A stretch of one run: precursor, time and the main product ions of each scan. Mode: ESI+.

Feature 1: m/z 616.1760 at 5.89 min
Mass	relative abundance
437.2007	2
455.9894	1
498.1497	3
499.1623	1
540.0066	3
555.1690	4
557.1622	36
558.0129	2
558.1651	16
559.1685	3
614.1786	8
616.1766	100

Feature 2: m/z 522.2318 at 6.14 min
Mass	relative abundance
156.0365	8
161.0264	6
182.0335	10
184.0736	58
191.0385	22
219.0176	5
227.0499	10
228.0578	6
237.0635	8
242.0575	5
263.0593	36
264.0652	4
272.0632	8
279.1531	33
293.0542	11
311.0616	8
337.2740	27
339.2213	7
344.0840	6
351.1731	5
360.1788	48
360.6821	23
361.1835	8
441.2059	100
441.7071	55
442.2073	7
519.3464	5
522.2354	15

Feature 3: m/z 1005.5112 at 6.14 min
Mass	relative abundance
91.0391	6
97.0284	4
127.0388	4
145.0497	31
163.0600	100
164.0650	7
247.2428	14
248.2452	4
265.2530	60
266.2566	14
283.2628	8
325.1135	19
339.2902	48
340.2948	12
341.2986	4
357.3002	67
358.3037	22

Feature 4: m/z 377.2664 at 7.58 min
Mass	relative abundance
91.0544	6
118.9193	5
131.0000	9
149.0114	10
166.0589	6
264.2685	6
319.1916	18
320.1928	6
337.2085	19
348.2462	6
363.3192	5
375.3072	6
377.2652	100

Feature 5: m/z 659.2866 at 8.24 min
Mass	relative abundance
95.0875	2
123.1172	2
135.0819	5
137.1336	4
163.1461	2
184.0756	4
191.1461	6
264.2680	4
265.2581	3
268.2643	5
282.2794	5
299.2566	5
521.4535	3
522.5222	4
523.4726	53
620.5936	2
639.3123	2
639.6103	4
659.2859	100

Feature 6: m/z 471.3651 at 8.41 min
Mass	relative abundance
282.2812	8
471.3669	100

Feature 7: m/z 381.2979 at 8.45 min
Mass	relative abundance
131.0004	6
132.9957	4
143.0001	5
152.9963	3
153.0197	3
154.9912	2
155.0169	3
156.9775	3
157.0169	3
167.0360	5
169.0030	5
170.9968	7
174.9900	8
181.0523	6
184.9825	3
185.0103	16
185.0479	2
187.0060	3
189.0069	10
191.0021	3
199.0034	3
199.0253	4
201.0005	3
201.0199	3
203.0225	3
213.0435	3
217.0343	2
381.2971	100

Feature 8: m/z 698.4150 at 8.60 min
Mass	relative abundance
133.1000	4
135.0812	17
135.1166	3
136.0849	4
146.9815	3
149.0963	15
163.1473	9
184.0736	37
191.1436	100
192.1465	15
311.2583	8
337.2776	5
516.4784	5
561.4868	60
562.4954	12
640.4662	6

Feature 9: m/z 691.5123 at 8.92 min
Mass	relative abundance
184.0737	58
185.0768	4
353.2317	4
409.2568	3
549.4882	5
688.4846	2
689.4953	8
691.5118	100

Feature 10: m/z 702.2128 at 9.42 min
Mass	relative abundance
73.0467	5
149.0461	4
184.0742	100
185.0759	5
223.0639	23
224.0631	5
225.0419	9
266.9996	6
281.0535	13
285.0107	16
297.0854	4
299.0628	21
300.0623	8
301.0573	3
341.0185	9
342.0193	4
355.0710	56
356.0699	17
357.0694	12
359.0285	17
360.0298	5
361.0220	5
371.0985	9
372.1026	5
429.0915	10
430.0929	4

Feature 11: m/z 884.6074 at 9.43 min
Mass	relative abundance
184.0747	1
283.0197	1
881.5131	1
884.6064	100

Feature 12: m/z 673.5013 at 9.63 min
Mass	relative abundance
123.1175	3
184.0739	3
239.2375	5
268.2631	5
299.2603	4
335.2211	7
537.4875	100
671.4874	7
673.5012	70

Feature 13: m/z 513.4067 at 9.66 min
Mass	relative abundance
145.0780	7
146.0574	4
148.0395	6
155.0597	12
156.0663	5
160.0777	9
162.0545	9
173.0714	38
174.0741	5
191.0824	100
192.0840	10
513.4051	31

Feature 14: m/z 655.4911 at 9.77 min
Mass	relative abundance
83.0822	4
95.0841	2
119.0836	3
137.0596	3
317.2036	5
339.1441	3
339.2882	3
375.2446	3
599.4977	3
652.4637	16
652.5862	3
653.4765	37
655.4902	100

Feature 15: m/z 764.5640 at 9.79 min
Mass	relative abundance
120.9671	1
164.0093	1
184.0743	5
482.3106	1
582.5413	1
600.5549	1
601.5248	1
623.5052	1
625.5157	1
764.5647	100

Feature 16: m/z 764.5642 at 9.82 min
Mass	relative abundance
120.9661	2
164.0090	6
184.0735	19
185.0788	2
252.2712	1
264.2711	6
265.2555	3
282.2796	20
283.2838	5
300.2909	11
301.2948	2
318.2998	2
385.2758	4
564.5355	7
565.5376	4
576.5049	2
582.5461	36
583.5508	12
584.5525	2
600.5558	15
601.5579	7
623.5007	4
624.5054	2
625.5167	3
626.5292	2
721.4800	3
762.6033	2
764.5652	100

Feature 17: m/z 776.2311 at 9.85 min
Mass	relative abundance
149.0454	10
167.0555	8
184.0742	49
223.0645	31
224.0654	6
225.0447	9
266.9998	11
281.0519	21
282.0542	8
285.0109	20
297.0835	8
299.0623	44
300.0640	14
341.0192	22
342.0204	8
355.0702	100
356.0729	37
357.0692	17
359.0289	34
360.0303	8
361.0261	6
371.1014	33
372.1027	13
373.0970	7
429.0895	21
430.0868	11
431.0878	7
445.1214	8

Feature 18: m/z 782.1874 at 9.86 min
Mass	relative abundance
146.9818	5
149.0464	3
184.0739	100
185.0770	9
224.0631	3
225.0606	6
286.0131	3
287.0056	4
299.0646	3
300.0652	7
301.0620	6
341.0176	4
355.0710	6
356.0726	10
357.0697	11
358.0704	6
359.0318	3
359.0669	3
360.0304	3
361.0264	4
373.0867	4
431.0849	5
780.5519	10
782.1897	79

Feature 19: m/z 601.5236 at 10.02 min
Mass	relative abundance
264.2681	2
265.1776	2
321.2089	2
321.2413	1
557.5020	2
599.5005	7
601.5251	100

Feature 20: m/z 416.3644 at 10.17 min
Mass	relative abundance
122.0712	5
123.0806	4
150.0679	15
151.0754	100
152.0803	14
177.0913	4
191.1070	14
192.1113	3
416.3663	20

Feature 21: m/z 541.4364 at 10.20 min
Mass	relative abundance
145.0764	3
148.0392	5
155.0602	10
156.0670	8
162.0552	7
173.0716	33
174.0750	5
175.0876	4
176.0717	4
191.0820	100
192.0840	16
263.2586	4
541.4363	31

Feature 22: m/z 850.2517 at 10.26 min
Mass	relative abundance
223.0645	25
225.0461	7
267.0006	8
281.0515	15
282.0511	4
285.0098	17
286.0105	6
297.0838	9
299.0629	26
300.0637	7
301.0613	4
341.0193	14
355.0701	100
356.0710	37
357.0682	20
359.0285	26
360.0307	8
361.0264	5
371.1017	39
372.1032	13
373.0990	8
415.0373	5
429.0894	27
430.0896	8
431.0885	5
445.1222	11
446.1195	7
447.1190	5

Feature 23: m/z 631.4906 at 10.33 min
Mass	relative abundance
95.0904	1
250.2530	1
293.2095	2
319.2260	1
321.2380	1
355.0715	1
375.2437	1
576.5065	1
585.5334	3
586.5350	2
617.5016	1
628.4507	1
628.5501	1
629.4703	1
629.5497	3
631.4918	100

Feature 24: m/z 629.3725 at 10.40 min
Mass	relative abundance
123.0427	4
181.0850	5
209.0790	4
250.2557	6
255.1167	4
293.2095	6
294.2117	5
313.2767	6
319.2259	14
339.2907	7
353.2717	5
355.0637	5
356.0700	6
359.0333	4
375.2535	4
571.5009	4
585.5322	19
586.5391	9
591.4938	6
626.4178	4
626.5148	5
626.5772	4
627.2830	4
627.3250	6
627.4033	4
627.5189	12
627.5716	6
629.3741	100

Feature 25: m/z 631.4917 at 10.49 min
Mass	relative abundance
123.0435	5
179.1011	4
236.2437	5
250.2515	12
265.2659	3
313.2780	3
319.2230	19
320.2277	5
339.2887	14
355.0711	6
375.2520	7
418.2500	5
474.3105	28
475.3192	6
530.3779	29
531.3810	11
561.4193	3
585.5571	3
586.4361	23
587.4461	9
629.4750	8
629.5532	24
631.4923	100

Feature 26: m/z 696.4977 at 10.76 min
Mass	relative abundance
80.9472	32
82.9449	5
120.9644	4
164.0083	9
311.2547	5
339.3041	5
413.2037	4
533.4893	3
639.4945	100
640.5013	36
641.4996	11
653.4559	8
654.4578	3
655.4519	3
696.4980	8

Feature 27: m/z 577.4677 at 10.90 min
Mass	relative abundance
252.2732	3
574.4977	5
574.5368	4
575.3494	3
575.4067	9
575.4670	4
575.5139	9
577.4708	100

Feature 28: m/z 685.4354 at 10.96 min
Mass	relative abundance
562.5143	1
685.4352	100

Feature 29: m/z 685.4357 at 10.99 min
Mass	relative abundance
685.4353	100

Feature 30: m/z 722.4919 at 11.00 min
Mass	relative abundance
495.2666	17
496.2685	5
551.3289	19
552.3328	7
607.3904	18
608.3931	8
663.4530	12
664.4575	6
685.4352	100
686.4398	32

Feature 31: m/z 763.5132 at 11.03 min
Mass	relative abundance
101.0708	100
102.0741	15
135.1153	4
197.0816	6
385.2750	4
601.5154	7
706.6313	21
707.6360	9
760.5203	4
761.5121	6

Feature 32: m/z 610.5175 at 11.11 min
Mass	relative abundance
121.0640	2
137.0577	2
197.0775	2
283.2618	2
592.6140	2
607.4076	2
607.4391	2
608.4047	2
610.5179	100

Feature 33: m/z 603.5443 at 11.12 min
Mass	relative abundance
237.1072	4
601.4974	9
601.5295	15
603.5437	100

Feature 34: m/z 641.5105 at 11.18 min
Mass	relative abundance
227.1256	3
283.2639	16
284.2725	4
311.2938	15
312.2984	5
638.6058	10
639.4019	5
639.6055	4
641.5111	100

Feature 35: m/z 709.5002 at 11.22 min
Mass	relative abundance
124.0837	4
311.1533	4
589.4939	4
641.5128	100
642.5137	54
643.5234	9
644.5144	5
663.4348	4
706.6254	4
707.1721	10
707.3539	5
707.4907	5

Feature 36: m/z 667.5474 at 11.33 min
Mass	relative abundance
181.0847	5
237.1102	4
283.2629	7
284.2703	4
311.2960	14
571.4641	3
665.4951	4
667.5457	100

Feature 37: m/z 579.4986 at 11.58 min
Mass	relative abundance
193.0865	4
268.3002	29
269.3002	7
312.3277	10
313.3354	5
562.5838	9
563.5997	4
576.3960	4
577.3966	4
579.4984	100

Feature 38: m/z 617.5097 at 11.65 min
Mass	relative abundance
331.9557	8
393.9691	9
413.9710	7
415.9781	7
455.9886	9
475.9898	9
477.9952	10
540.0068	44
558.0198	15
614.5378	10
615.4605	5
615.5433	6
617.5123	100

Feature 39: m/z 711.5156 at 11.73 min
Mass	relative abundance
643.5277	100
644.5320	55
645.5328	14
646.5325	4

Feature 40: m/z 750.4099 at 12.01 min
Mass	relative abundance
709.3812	100
710.3848	48
711.3816	52
712.3852	19
713.3880	4

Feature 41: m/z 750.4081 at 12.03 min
Mass	relative abundance
709.3813	100
710.3846	48
711.3809	51
712.3829	20
713.3879	3

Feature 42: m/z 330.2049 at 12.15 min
Mass	relative abundance
83.0618	10
107.0604	6
124.0877	64
125.0732	6
125.0916	4
148.0882	25
165.1142	100
166.0997	11
189.1156	7
190.1010	3
207.1250	23
230.1419	17
231.1239	6
231.1467	4
240.2705	5

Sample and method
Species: Homo sapiens
Mass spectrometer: maXis
Sample: treatment: before tooth brushing; extract: methanol; time: time point 8; material: saliva
Dataset: SEED - Saliva Metabolomics
